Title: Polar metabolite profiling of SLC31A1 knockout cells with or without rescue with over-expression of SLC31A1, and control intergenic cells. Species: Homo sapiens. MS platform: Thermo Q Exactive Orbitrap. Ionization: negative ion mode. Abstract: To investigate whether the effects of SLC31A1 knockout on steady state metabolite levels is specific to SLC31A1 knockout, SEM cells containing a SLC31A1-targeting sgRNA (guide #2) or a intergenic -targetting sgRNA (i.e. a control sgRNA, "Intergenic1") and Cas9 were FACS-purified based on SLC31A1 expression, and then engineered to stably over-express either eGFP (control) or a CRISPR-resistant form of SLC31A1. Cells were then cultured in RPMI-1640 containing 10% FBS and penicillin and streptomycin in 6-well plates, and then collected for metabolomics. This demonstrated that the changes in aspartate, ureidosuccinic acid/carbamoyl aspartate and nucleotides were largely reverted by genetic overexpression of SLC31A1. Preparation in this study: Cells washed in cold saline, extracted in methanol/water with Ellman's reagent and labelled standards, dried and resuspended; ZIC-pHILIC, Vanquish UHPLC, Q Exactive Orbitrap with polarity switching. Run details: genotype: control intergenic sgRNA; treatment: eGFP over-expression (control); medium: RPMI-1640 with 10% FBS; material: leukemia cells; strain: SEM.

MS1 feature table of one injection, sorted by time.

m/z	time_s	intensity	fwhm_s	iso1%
416.948	248	3.7e6	13	-
197.977	248	2.4e6	10	-
91.740	248	1.7e6	11	-
229.016	248	1.5e6	10	-
395.995	249	1.8e6	8	-
225.997	249	2.8e6	12	-
256.974	249	2.6e6	6	-
201.002	249	2.3e6	13	-
94.996	249	1.8e6	11	-
257.951	249	1.6e6	8	-
305.979	249	1.3e6	13	-
822.911	251	4.5e6	29	-
394.923	251	4.2e6	6	-
395.176	251	3.7e6	35	-
303.020	251	2.1e6	5	-
394.877	251	2.1e6	16	-
367.007	251	2.1e6	5	-
82.996	251	2.0e6	10	-
389.003	251	1.8e6	5	-
255.101	251	1.5e6	5	-
262.977	251	1.5e6	5	-
261.989	252	1.4e6	13	-
245.982	253	3.8e6	6	-
625.950	253	3.2e6	7	-
257.869	253	2.4e6	11	-
258.024	253	2.3e6	6	-
161.036	253	2.2e6	6	-
230.995	253	1.8e6	6	-
261.967	253	1.3e6	8	-
335.017	254	4.8e6	6	-
309.993	254	1.3e6	6	-
348.012	254	1.3e6	6	-
395.015	255	1.5e6	10	-
258.008	255	9.2e5	8	-
167.005	256	4.8e6	11	-
112.987	256	2.8e6	21	-
139.023	256	2.6e6	8	-
88.106	256	1.3e6	11	-
353.974	257	2.7e6	22	-
87.996	257	2.6e6	16	-
340.954	257	1.7e6	3	-
155.966	259	3.0e6	6	-
212.984	259	2.7e6	16	-
233.977	259	1.7e6	11	-
233.982	260	4.2e6	12	-
395.008	260	3.9e6	10	-
352.981	260	3.6e6	10	-
257.874	260	3.1e6	7	-
310.978	260	2.1e6	22	-
243.990	260	1.8e6	6	-
123.986	262	4.1e6	24	-
257.869	262	3.5e6	6	-
261.626	263	1.3e6	100	-
124.987	264	4.2e6	21	-
394.916	264	2.9e6	6	-
259.963	264	1.8e6	8	-
625.950	265	3.4e6	6	-
258.093	265	3.2e6	30	-
321.985	265	4.3e6	5	-
82.996	265	2.4e6	13	-
257.960	267	4.7e6	17	-
259.970	267	3.4e6	8	-
226.009	267	3.2e6	3	-
112.987	267	3.1e6	8	-
150.002	267	2.8e6	10	-
394.756	268	4.3e6	26	-
245.972	268	3.6e6	17	-
94.981	268	3.0e6	13	-
348.012	268	2.3e6	6	-
494.891	268	2.2e6	6	-
307.009	268	1.6e6	24	-
394.923	270	4.7e6	10	-
88.106	270	1.8e6	6	-
261.990	272	2.0e6	6	-
201.021	273	3.9e6	35	-
228.008	273	2.7e6	5	-
475.003	273	1.6e6	5	-
243.990	274	1.5e6	11	-
139.985	275	3.0e6	30	-
305.978	275	2.5e6	10	-
364.992	275	2.4e6	6	-
256.974	276	3.5e6	5	-
258.028	276	2.6e6	6	-
200.013	276	2.5e6	6	-
217.987	278	4.6e6	19	-
87.996	278	3.4e6	8	-
138.992	278	2.7e6	6	-
257.935	278	1.9e6	6	-
307.009	279	1.3e6	8	-
175.010	279	4.2e6	36	-
233.981	279	4.1e6	10	-
201.002	279	4.0e6	10	-
259.963	279	2.7e6	5	-
395.941	281	1.8e6	11	-
258.004	281	4.2e6	19	-
257.956	281	3.0e6	6	-
394.916	281	2.2e6	6	-
261.633	282	1.7e6	101	-
257.871	283	3.9e6	16	-
241.974	283	3.4e6	8	-
140.990	283	2.7e6	11	-
395.995	284	2.3e6	11	-
305.970	284	4.4e6	14	-
225.997	284	3.7e6	13	-
124.987	284	3.4e6	17	-
259.997	284	3.3e6	3	-
164.018	284	3.3e6	10	-
263.991	284	1.8e6	8	-
256.974	286	3.0e6	7	-
226.009	286	2.8e6	5	-
243.985	286	2.3e6	5	-
394.893	286	2.2e6	5	-
475.003	286	1.8e6	5	-
625.950	286	1.6e6	6	-
306.971	287	4.3e6	38	-
153.989	287	3.8e6	16	-
395.046	287	2.9e6	7	-
154.993	287	2.8e6	13	-
394.878	287	2.7e6	8	-
258.026	287	2.7e6	5	-
245.972	287	2.4e6	10	-
395.031	287	2.3e6	6	-
174.002	289	3.0e6	6	-
212.018	289	2.7e6	6	-
243.990	289	2.1e6	5	-
278.983	291	3.7e6	56	-
395.015	291	2.0e6	5	-
164.018	292	3.8e6	6	-
212.984	292	2.8e6	6	-
258.093	294	4.4e6	9	-
257.869	294	3.1e6	13	-
395.941	294	2.6e6	13	-
91.740	294	2.1e6	17	-
228.979	295	4.9e6	10	-
245.982	295	4.4e6	6	-
201.002	295	4.4e6	8	-
335.017	295	4.1e6	7	-
258.004	295	3.6e6	8	-
795.936	295	3.6e6	6	-
245.972	295	3.2e6	5	-
309.993	296	1.7e6	13	-
87.995	297	4.1e6	43	-
241.974	297	2.7e6	6	-
263.992	297	2.4e6	3	-
307.009	297	1.8e6	6	-
348.012	298	1.0e6	10	-
177.979	299	4.1e6	59	-
174.002	299	3.3e6	19	-
310.978	299	3.0e6	10	-
364.992	299	2.4e6	10	-
226.009	300	2.5e6	10	-
175.010	302	4.7e6	32	-
395.172	302	4.5e6	27	-
232.993	302	3.6e6	5	-
200.013	302	2.5e6	6	-
416.947	302	2.3e6	6	-
277.944	304	3.9e6	13	-
395.995	304	2.6e6	8	-
217.987	305	4.1e6	17	-
258.094	305	3.0e6	8	-
256.974	305	2.6e6	5	-
261.989	305	2.2e6	5	-
153.988	306	2.9e6	14	-
245.972	306	2.7e6	10	-
230.995	308	2.6e6	8	-
91.740	308	2.2e6	8	-
353.975	310	3.5e6	8	-
352.981	310	3.1e6	13	-
305.978	310	2.0e6	13	-
164.989	311	3.5e6	13	-
226.009	311	2.2e6	6	-
395.008	312	4.3e6	13	-
200.013	313	2.9e6	8	-
394.916	313	2.6e6	8	-
154.963	314	2.9e6	14	-
156.001	316	4.3e6	8	-
154.994	318	4.6e6	17	-
177.979	318	4.1e6	24	-
257.960	318	4.0e6	5	-
395.015	318	3.3e6	21	-
395.030	318	2.3e6	8	-
139.985	319	3.3e6	8	-
111.994	319	2.8e6	22	-
395.053	319	2.7e6	8	-
243.990	321	1.9e6	6	-
258.093	322	3.7e6	12	-
228.979	324	4.2e6	7	-
138.002	324	3.6e6	6	-
307.000	325	3.0e6	97	-
306.962	325	3.1e6	8	-
88.105	325	3.0e6	36	-
263.992	325	1.9e6	13	-
305.979	325	1.5e6	10	-
394.758	327	4.7e6	39	-
168.984	327	3.4e6	8	-
164.018	327	2.1e6	8	-
217.987	329	4.8e6	21	-
241.974	329	2.5e6	7	-
345.002	330	7.8e5	6	-
123.994	330	4.9e6	25	-
